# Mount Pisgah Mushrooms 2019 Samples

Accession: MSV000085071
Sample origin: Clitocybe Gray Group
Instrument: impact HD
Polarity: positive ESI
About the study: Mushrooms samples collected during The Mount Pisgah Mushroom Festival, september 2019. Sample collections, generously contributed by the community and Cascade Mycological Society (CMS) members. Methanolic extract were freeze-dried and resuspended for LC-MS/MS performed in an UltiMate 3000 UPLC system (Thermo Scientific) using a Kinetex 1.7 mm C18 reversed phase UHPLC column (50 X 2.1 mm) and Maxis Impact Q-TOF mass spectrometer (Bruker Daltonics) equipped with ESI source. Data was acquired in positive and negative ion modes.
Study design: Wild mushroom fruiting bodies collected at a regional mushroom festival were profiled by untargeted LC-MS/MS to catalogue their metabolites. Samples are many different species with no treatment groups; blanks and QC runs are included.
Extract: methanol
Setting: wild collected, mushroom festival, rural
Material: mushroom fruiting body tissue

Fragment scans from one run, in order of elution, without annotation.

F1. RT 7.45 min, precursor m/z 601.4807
<pre>
601.4807 | 100
599.5037 | 8
598.4557 | 4
365.0955 | 5
319.2134 | 17
295.1366 | 3
282.2616 | 5
263.1522 | 3
200.9516 | 4
176.0473 | 4
123.0524 | 3
122.0696 | 9
105.0406 | 8
88.0810 | 4
</pre>

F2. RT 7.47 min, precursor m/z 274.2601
<pre>
274.2602 | 100
272.2449 | 7
256.2498 | 20
254.2311 | 6
230.1262 | 6
191.0649 | 5
155.0608 | 7
125.0706 | 6
107.0583 | 5
105.0426 | 11
89.0483 | 6
88.0451 | 11
84.0507 | 7
70.0296 | 5
</pre>

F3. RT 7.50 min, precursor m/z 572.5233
<pre>
555.5206 | 14
554.5090 | 50
536.5040 | 16
301.2814 | 12
300.2768 | 42
283.2696 | 13
282.2646 | 100
270.2672 | 9
265.2407 | 18
264.2548 | 34
137.0690 | 10
121.0728 | 12
109.0733 | 10
105.0402 | 18
</pre>

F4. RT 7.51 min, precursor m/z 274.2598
<pre>
274.2601 | 100
272.2333 | 5
256.2493 | 19
254.2317 | 7
230.2340 | 9
205.0819 | 4
205.0505 | 4
191.0623 | 11
155.0639 | 4
117.0433 | 6
106.0578 | 9
105.0402 | 6
88.0445 | 14
</pre>

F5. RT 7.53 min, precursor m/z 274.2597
<pre>
274.2599 | 100
257.2491 | 8
256.2466 | 11
233.1114 | 5
230.2324 | 6
230.1255 | 7
191.0723 | 5
102.0617 | 4
</pre>

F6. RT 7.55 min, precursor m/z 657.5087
<pre>
657.5048 | 76
655.5660 | 5
655.4924 | 100
375.2399 | 7
339.2738 | 5
334.2364 | 3
321.2250 | 3
319.2124 | 11
303.2199 | 12
299.2921 | 3
282.2664 | 4
179.1220 | 3
123.0140 | 3
122.0687 | 3
</pre>

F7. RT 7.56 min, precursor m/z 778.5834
<pre>
778.5845 | 100
775.5973 | 1
775.4642 | 2
761.4720 | 1
663.4928 | 1
662.4789 | 2
661.4841 | 2
640.4959 | 1
639.4963 | 2
359.2480 | 1
303.2162 | 2
184.0522 | 21
122.0692 | 1
105.0405 | 1
</pre>

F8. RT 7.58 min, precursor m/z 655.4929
<pre>
655.4908 | 100
653.4742 | 5
375.2401 | 4
357.2277 | 5
337.2642 | 3
335.2469 | 4
327.3261 | 2
321.2249 | 2
320.2176 | 3
319.2120 | 15
310.3026 | 5
303.2198 | 3
299.2923 | 4
282.2639 | 7
</pre>

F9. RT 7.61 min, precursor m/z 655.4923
<pre>
655.4917 | 100
653.3425 | 5
653.3040 | 4
375.2410 | 6
335.2460 | 6
335.2101 | 4
320.2173 | 5
319.2128 | 32
317.1941 | 5
310.3046 | 7
299.2911 | 10
282.2672 | 12
281.2789 | 4
105.0404 | 4
</pre>

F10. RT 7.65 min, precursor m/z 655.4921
<pre>
655.4954 | 100
653.2952 | 8
588.4981 | 22
373.2257 | 9
365.0966 | 9
357.2332 | 16
335.2477 | 13
333.2259 | 9
319.2148 | 46
310.2953 | 17
299.2907 | 11
283.2653 | 9
282.2685 | 15
281.2790 | 8
</pre>

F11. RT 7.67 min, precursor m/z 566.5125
<pre>
368.3050 | 8
310.2979 | 17
309.3216 | 6
299.2915 | 5
294.2666 | 14
283.2709 | 6
282.2658 | 30
277.2581 | 26
276.2547 | 100
273.2465 | 5
272.2443 | 11
259.2258 | 12
133.0779 | 5
88.0816 | 7
</pre>

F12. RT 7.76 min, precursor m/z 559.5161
<pre>
559.5160 | 100
557.5045 | 6
556.5146 | 6
539.5186 | 10
538.5192 | 17
520.5040 | 6
318.2857 | 10
301.2777 | 5
300.2791 | 13
282.2647 | 25
266.2365 | 6
265.2617 | 8
264.2547 | 17
123.0131 | 6
</pre>

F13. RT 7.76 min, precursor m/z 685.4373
<pre>
685.4359 | 100
683.6238 | 9
683.5482 | 10
625.4793 | 7
622.0281 | 12
589.4958 | 7
575.5082 | 8
321.2343 | 11
277.1988 | 11
197.0572 | 7
165.0692 | 7
123.0527 | 8
123.0166 | 6
122.0714 | 7
</pre>

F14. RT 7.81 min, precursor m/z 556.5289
<pre>
539.5204 | 28
538.5208 | 77
520.5003 | 36
318.2866 | 33
301.2798 | 14
300.2783 | 91
283.2711 | 19
282.2669 | 100
265.2563 | 29
264.2528 | 95
256.2482 | 29
252.2541 | 34
197.0571 | 16
105.0434 | 19
</pre>

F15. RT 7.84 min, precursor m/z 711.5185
<pre>
711.5170 | 100
680.4982 | 11
679.4904 | 19
663.4558 | 12
622.0248 | 5
608.3892 | 10
607.3914 | 15
599.5018 | 9
551.3260 | 14
495.2646 | 17
377.2566 | 7
358.2309 | 5
357.2291 | 11
343.2222 | 6
</pre>

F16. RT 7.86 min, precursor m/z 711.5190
<pre>
711.5228 | 100
681.4998 | 5
680.4986 | 18
679.4904 | 20
664.4536 | 6
663.4536 | 11
608.3928 | 7
607.3933 | 15
552.3303 | 12
551.3286 | 20
495.2596 | 16
377.2563 | 20
357.2324 | 12
343.2149 | 9
</pre>

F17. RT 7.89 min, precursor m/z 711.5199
<pre>
711.5192 | 100
680.4979 | 8
679.4921 | 16
664.4578 | 10
663.4543 | 11
608.3904 | 9
607.3867 | 19
599.5037 | 8
552.3355 | 14
551.3249 | 22
495.2592 | 15
377.2577 | 22
357.2309 | 21
343.2135 | 22
</pre>

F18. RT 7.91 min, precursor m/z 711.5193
<pre>
711.5168 | 100
664.4570 | 14
663.4496 | 12
622.0274 | 8
608.4022 | 11
607.3966 | 21
551.3287 | 24
495.2623 | 26
378.2671 | 19
377.2560 | 55
358.2358 | 11
357.2285 | 53
343.2113 | 10
335.2494 | 8
</pre>

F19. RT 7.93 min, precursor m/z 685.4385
<pre>
685.4368 | 100
683.6433 | 9
683.5658 | 11
683.5122 | 5
622.0168 | 9
575.5103 | 7
311.1264 | 5
295.1389 | 5
235.1095 | 4
226.9314 | 5
193.0626 | 5
176.9962 | 4
122.0716 | 8
105.0434 | 6
</pre>

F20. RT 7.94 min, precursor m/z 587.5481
<pre>
587.5481 | 100
585.5106 | 4
584.2704 | 2
475.3138 | 2
474.3135 | 4
418.2531 | 3
365.0950 | 5
306.1151 | 3
283.2497 | 2
218.0543 | 2
184.9590 | 4
175.0387 | 2
135.0907 | 2
</pre>

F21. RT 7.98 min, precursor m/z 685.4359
<pre>
685.4382 | 100
683.6334 | 11
683.5593 | 7
622.5348 | 7
622.0300 | 9
575.5032 | 8
566.5683 | 5
437.1957 | 5
377.3078 | 5
361.2366 | 7
343.2119 | 6
339.1752 | 6
327.3258 | 10
200.9516 | 6
</pre>

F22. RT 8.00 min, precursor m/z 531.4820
<pre>
531.4833 | 100
529.4190 | 6
475.3654 | 6
365.0925 | 10
276.2585 | 8
239.2141 | 5
197.0605 | 5
195.0786 | 5
193.0638 | 6
175.0153 | 5
</pre>

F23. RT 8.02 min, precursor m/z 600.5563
<pre>
598.5188 | 28
583.5476 | 27
582.5446 | 70
564.5273 | 26
365.0959 | 9
301.2823 | 7
300.2778 | 36
284.2739 | 7
283.2689 | 20
282.2649 | 100
265.2400 | 16
264.2544 | 47
252.2574 | 8
105.0408 | 9
</pre>

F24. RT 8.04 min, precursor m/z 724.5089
<pre>
722.4807 | 16
721.4906 | 12
721.3395 | 9
686.4413 | 39
685.4379 | 100
625.5122 | 13
624.5044 | 17
623.5001 | 24
623.3874 | 29
603.5347 | 10
601.5134 | 10
551.3304 | 10
495.2603 | 12
149.0712 | 10
</pre>

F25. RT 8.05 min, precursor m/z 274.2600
<pre>
274.2596 | 100
256.2477 | 27
254.2322 | 6
231.1032 | 3
230.2334 | 4
230.1245 | 4
218.0952 | 4
191.0607 | 5
155.0618 | 5
106.0558 | 18
105.0405 | 7
102.0624 | 6
88.0448 | 21
70.0302 | 6
</pre>

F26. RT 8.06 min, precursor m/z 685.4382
<pre>
685.4370 | 100
683.6292 | 6
683.5634 | 8
682.4138 | 5
622.5381 | 12
622.0243 | 8
575.5029 | 13
565.5656 | 6
433.3016 | 7
310.2964 | 6
267.1103 | 6
197.0580 | 6
179.0449 | 5
105.0408 | 6
</pre>

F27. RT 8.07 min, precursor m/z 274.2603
<pre>
274.2608 | 100
272.2477 | 3
271.3077 | 3
257.2580 | 4
256.2497 | 19
254.2334 | 6
233.1164 | 4
230.1231 | 5
217.0890 | 4
191.0654 | 4
106.0564 | 13
102.0634 | 4
89.0146 | 3
88.0431 | 8
</pre>

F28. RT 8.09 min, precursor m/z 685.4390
<pre>
685.4364 | 100
683.6392 | 7
683.5605 | 4
683.4009 | 4
683.2898 | 3
682.4933 | 3
682.2977 | 4
622.0405 | 5
575.4966 | 5
433.2998 | 7
339.1339 | 3
282.2704 | 5
176.0464 | 3
123.0158 | 6
</pre>

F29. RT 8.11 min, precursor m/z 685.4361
<pre>
685.4372 | 100
683.6351 | 6
683.4536 | 6
683.3406 | 5
622.0177 | 5
575.5016 | 4
437.1804 | 6
282.2664 | 6
209.0584 | 5
197.0595 | 5
140.0456 | 5
137.0358 | 4
123.0881 | 6
123.0155 | 7
</pre>

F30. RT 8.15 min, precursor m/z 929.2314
<pre>
929.2329 | 100
926.6800 | 6
925.7729 | 9
432.0910 | 10
431.0751 | 11
371.0934 | 18
360.0206 | 9
359.0187 | 8
357.0606 | 13
356.0570 | 18
355.0570 | 13
342.0110 | 6
297.0580 | 6
200.9538 | 9
</pre>

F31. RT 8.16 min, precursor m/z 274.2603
<pre>
274.2598 | 100
257.2526 | 4
256.2480 | 14
254.2324 | 8
233.1158 | 4
231.1186 | 6
230.2315 | 6
218.0943 | 8
212.2178 | 6
191.0664 | 9
184.9591 | 4
106.0564 | 9
102.0635 | 5
88.0448 | 15
</pre>

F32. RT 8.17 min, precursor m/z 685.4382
<pre>
685.4379 | 100
683.6424 | 5
683.4975 | 4
683.4426 | 4
682.5432 | 4
682.4198 | 5
622.0245 | 5
615.4979 | 5
575.5129 | 5
365.1027 | 4
293.1274 | 4
184.9591 | 4
123.0110 | 5
122.0702 | 4
</pre>

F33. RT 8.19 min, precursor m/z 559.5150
<pre>
559.5145 | 100
557.4968 | 6
369.1493 | 3
365.1006 | 4
184.8699 | 3
176.0419 | 4
169.0626 | 3
135.0554 | 4
133.9929 | 6
123.0530 | 3
111.0515 | 3
105.0396 | 3
</pre>

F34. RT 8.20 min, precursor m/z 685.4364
<pre>
685.4368 | 100
683.6273 | 9
683.5272 | 6
683.4268 | 4
627.5648 | 7
622.0215 | 9
614.4854 | 4
575.4972 | 4
267.1060 | 4
263.1047 | 5
137.0309 | 4
81.0372 | 4
</pre>

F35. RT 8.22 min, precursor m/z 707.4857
<pre>
664.4590 | 9
663.4506 | 14
641.5020 | 9
640.4995 | 42
639.4960 | 100
608.3959 | 6
607.3873 | 20
552.3291 | 7
551.3292 | 19
496.2621 | 4
495.2621 | 17
377.3085 | 4
325.1975 | 3
88.0821 | 5
</pre>

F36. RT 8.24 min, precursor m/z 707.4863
<pre>
664.4635 | 4
663.4536 | 12
641.5027 | 10
640.4982 | 53
639.4966 | 100
608.3941 | 10
607.3911 | 17
552.3337 | 4
551.3297 | 12
496.2660 | 5
495.2615 | 6
377.3130 | 4
123.0543 | 2
88.0808 | 3
</pre>

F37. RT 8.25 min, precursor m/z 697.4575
<pre>
695.4644 | 10
695.3405 | 3
641.5016 | 12
640.5029 | 63
639.4949 | 100
599.4990 | 4
598.4820 | 10
597.4825 | 22
575.4966 | 12
439.2070 | 4
237.0943 | 4
120.9398 | 4
82.9134 | 12
80.9159 | 33
</pre>

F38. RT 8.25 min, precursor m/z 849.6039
<pre>
849.6042 | 100
847.5965 | 5
819.5928 | 4
818.5918 | 5
817.5846 | 4
776.5609 | 4
775.5645 | 4
640.5009 | 5
639.5003 | 16
234.0552 | 4
200.9583 | 5
176.0419 | 11
167.9780 | 3
162.0265 | 3
</pre>

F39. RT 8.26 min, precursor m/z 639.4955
<pre>
639.4960 | 100
637.3602 | 2
337.2614 | 2
327.3189 | 1
323.1351 | 1
310.2988 | 2
309.1137 | 1
303.2156 | 2
293.1724 | 1
283.2532 | 1
239.0803 | 1
193.0680 | 1
123.0134 | 1
121.0757 | 1
</pre>

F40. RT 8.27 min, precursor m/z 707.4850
<pre>
664.4641 | 2
663.4556 | 9
642.5042 | 2
641.5009 | 12
640.4999 | 52
639.4949 | 100
608.3920 | 4
607.3874 | 7
552.3268 | 2
551.3292 | 8
496.2633 | 2
495.2643 | 6
377.3139 | 2
90.0221 | 2
</pre>

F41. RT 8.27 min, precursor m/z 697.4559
<pre>
697.4606 | 5
695.4473 | 3
641.5000 | 7
640.5000 | 35
639.4958 | 100
598.4810 | 3
597.4846 | 10
576.5066 | 5
575.5004 | 11
267.1038 | 3
197.0638 | 3
109.0710 | 3
82.9121 | 7
80.9157 | 27
</pre>

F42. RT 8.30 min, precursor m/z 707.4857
<pre>
705.3546 | 4
704.5821 | 3
664.4630 | 5
663.4523 | 17
641.5078 | 12
640.4976 | 41
639.4965 | 100
608.3873 | 6
607.3914 | 28
552.3310 | 4
551.3245 | 20
496.2646 | 7
495.2644 | 18
337.2643 | 5
</pre>

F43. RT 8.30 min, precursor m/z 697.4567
<pre>
695.6195 | 6
695.4640 | 19
641.6882 | 4
641.5024 | 16
640.5012 | 38
639.4986 | 100
599.4927 | 4
598.4796 | 8
597.4833 | 29
576.4991 | 8
575.5034 | 21
123.0142 | 4
120.9414 | 7
80.9159 | 28
</pre>

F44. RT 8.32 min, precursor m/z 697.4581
<pre>
695.6182 | 5
695.4661 | 13
641.5092 | 7
640.4990 | 40
639.4960 | 100
598.4889 | 15
597.4857 | 21
576.5229 | 5
575.5005 | 13
137.0323 | 5
120.9398 | 6
95.0558 | 5
82.9135 | 14
80.9154 | 46
</pre>

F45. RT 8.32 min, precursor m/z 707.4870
<pre>
664.4658 | 6
663.4535 | 22
641.5100 | 10
640.4990 | 47
639.4965 | 100
608.3986 | 12
607.3904 | 17
552.3295 | 8
551.3235 | 17
496.2644 | 7
495.2610 | 16
359.2451 | 4
337.2654 | 4
88.0804 | 5
</pre>

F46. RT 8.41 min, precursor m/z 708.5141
<pre>
665.4619 | 7
664.4575 | 37
663.4532 | 76
609.3972 | 10
608.3941 | 42
607.3910 | 100
553.3325 | 7
552.3303 | 31
551.3255 | 100
496.2687 | 20
495.2617 | 74
440.2018 | 5
439.1984 | 11
437.1911 | 4
</pre>

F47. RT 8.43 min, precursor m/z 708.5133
<pre>
665.4638 | 9
664.4577 | 40
663.4550 | 66
609.3986 | 7
608.3942 | 42
607.3921 | 100
553.3328 | 7
552.3280 | 37
551.3270 | 94
497.2688 | 5
496.2659 | 23
495.2628 | 82
440.2032 | 4
439.1982 | 13
</pre>

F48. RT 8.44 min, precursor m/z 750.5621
<pre>
750.5693 | 11
665.4663 | 12
664.4604 | 42
663.4559 | 86
609.3988 | 10
608.3937 | 41
607.3912 | 100
552.3314 | 37
551.3296 | 83
496.2673 | 14
495.2654 | 55
439.1969 | 8
88.0801 | 57
86.0650 | 8
</pre>

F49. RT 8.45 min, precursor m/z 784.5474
<pre>
664.4567 | 19
663.4558 | 40
608.3961 | 25
607.3925 | 39
552.3243 | 12
551.3269 | 23
496.2650 | 10
495.2614 | 20
184.0523 | 19
124.0601 | 60
123.0728 | 9
122.0694 | 95
118.0587 | 9
105.0409 | 100
</pre>

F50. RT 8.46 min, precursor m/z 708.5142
<pre>
665.4590 | 9
664.4583 | 43
663.4548 | 77
609.3972 | 7
608.3940 | 46
607.3907 | 97
553.3345 | 6
552.3308 | 33
551.3261 | 100
497.2692 | 4
496.2654 | 23
495.2625 | 69
440.1998 | 4
439.1977 | 12
</pre>

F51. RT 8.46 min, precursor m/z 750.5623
<pre>
750.5607 | 14
665.4644 | 11
664.4594 | 46
663.4543 | 100
609.4001 | 10
608.3962 | 43
607.3900 | 91
552.3314 | 35
551.3267 | 79
496.2686 | 22
495.2638 | 52
439.1966 | 9
88.0805 | 71
86.0644 | 11
</pre>

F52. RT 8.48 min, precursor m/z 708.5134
<pre>
665.4615 | 7
664.4565 | 40
663.4550 | 71
609.3964 | 8
608.3929 | 39
607.3904 | 87
553.3315 | 7
552.3288 | 39
551.3259 | 100
497.2685 | 5
496.2659 | 27
495.2623 | 83
440.2021 | 4
439.1966 | 13
</pre>

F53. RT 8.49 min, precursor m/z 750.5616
<pre>
750.5630 | 8
665.4638 | 11
664.4581 | 47
663.4535 | 100
609.4001 | 11
608.3950 | 48
607.3907 | 100
553.3310 | 8
552.3300 | 31
551.3255 | 78
496.2673 | 19
495.2623 | 57
88.0803 | 61
86.0645 | 11
</pre>

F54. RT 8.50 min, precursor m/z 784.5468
<pre>
664.4581 | 21
663.4564 | 36
608.3941 | 16
607.3912 | 39
552.3324 | 13
551.3272 | 32
496.2632 | 10
495.2621 | 23
184.0537 | 6
124.0601 | 50
123.0716 | 9
122.0693 | 100
106.0450 | 7
105.0406 | 78
</pre>

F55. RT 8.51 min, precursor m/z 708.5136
<pre>
665.4594 | 9
664.4570 | 41
663.4540 | 81
609.3966 | 9
608.3938 | 44
607.3901 | 100
553.3318 | 7
552.3296 | 37
551.3260 | 94
497.2682 | 4
496.2651 | 26
495.2615 | 75
440.2009 | 4
439.1964 | 11
</pre>

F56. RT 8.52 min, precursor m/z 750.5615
<pre>
750.5625 | 8
665.4605 | 11
664.4580 | 46
663.4549 | 91
609.3974 | 10
608.3929 | 42
607.3900 | 100
553.3327 | 6
552.3307 | 32
551.3263 | 87
496.2664 | 16
495.2611 | 64
88.0809 | 62
86.0642 | 8
</pre>

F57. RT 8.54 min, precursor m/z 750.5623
<pre>
750.5612 | 11
665.4587 | 10
664.4587 | 45
663.4556 | 99
609.3958 | 8
608.3955 | 42
607.3915 | 100
552.3295 | 33
551.3269 | 93
496.2654 | 23
495.2617 | 64
439.1979 | 8
88.0807 | 58
86.0641 | 9
</pre>

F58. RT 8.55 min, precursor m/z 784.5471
<pre>
664.4601 | 17
663.4539 | 31
608.3907 | 20
607.3907 | 38
552.3343 | 12
551.3257 | 36
496.2666 | 10
495.2634 | 24
124.0602 | 59
123.0711 | 15
122.0688 | 100
118.0577 | 7
106.0439 | 7
105.0411 | 71
</pre>

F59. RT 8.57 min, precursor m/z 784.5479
<pre>
781.7463 | 8
664.4587 | 26
663.4540 | 36
608.3914 | 20
607.3892 | 32
552.3334 | 16
551.3268 | 30
495.2607 | 13
184.0531 | 26
124.0599 | 57
123.0708 | 15
122.0693 | 100
106.0440 | 12
105.0411 | 83
</pre>

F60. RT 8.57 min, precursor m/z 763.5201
<pre>
763.5087 | 6
761.5838 | 6
760.6503 | 9
760.5898 | 6
760.4396 | 4
437.1873 | 4
176.0418 | 4
106.0392 | 6
104.0770 | 31
102.0439 | 7
101.0415 | 100
100.0822 | 6
99.0624 | 5
97.0453 | 4
</pre>
